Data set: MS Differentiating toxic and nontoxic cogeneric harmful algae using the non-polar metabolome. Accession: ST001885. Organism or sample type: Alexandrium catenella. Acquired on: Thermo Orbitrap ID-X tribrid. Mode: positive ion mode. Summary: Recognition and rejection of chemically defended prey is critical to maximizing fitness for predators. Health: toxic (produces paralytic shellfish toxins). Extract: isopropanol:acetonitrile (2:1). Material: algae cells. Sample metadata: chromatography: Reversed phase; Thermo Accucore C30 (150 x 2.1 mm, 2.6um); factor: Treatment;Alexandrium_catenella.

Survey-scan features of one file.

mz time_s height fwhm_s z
1202.014 558 5.9e5 4 -
606.554 558 4.8e5 3 -
922.880 558 2.7e6 4 1
1080.896 558 2.5e6 4 1
1713.586 558 2.0e6 4 1
579.535 558 1.7e6 4 1
951.760 558 1.3e6 5 1
1098.964 558 1.1e6 6 1
1269.094 558 1.1e6 4 1
1030.880 558 9.0e5 4 1
908.855 558 8.6e5 7 -
1718.541 558 7.0e5 3 1
1125.975 558 5.8e5 6 -
1022.932 558 5.4e5 4 1
899.746 559 9.6e5 6 -
936.896 559 1.5e6 4 1
857.757 559 8.1e5 5 1
1032.911 559 7.3e5 3 1
1074.964 560 3.2e6 8 1
886.782 560 6.6e5 7 -
1048.948 560 2.9e6 8 1
1006.895 560 2.4e6 4 1
1053.903 560 8.3e5 3 1
1079.919 560 8.0e5 4 1
806.797 560 6.6e5 3 1
794.681 561 1.6e6 3 1
1146.045 561 5.4e5 4 1
1119.026 561 4.9e5 8 -
1153.935 561 6.5e5 6 1
1175.998 561 5.1e5 8 -
954.849 562 1.9e6 7 1
1127.919 562 1.5e6 6 1
458.420 562 9.8e5 144 -
464.373 562 5.4e5 167 -
1148.979 563 3.2e6 8 1
1193.042 563 8.9e5 7 1
1207.057 563 7.2e5 6 1
1315.203 563 6.0e5 3 1
472.436 563 4.2e5 164 -
1020.875 563 9.6e5 4 1
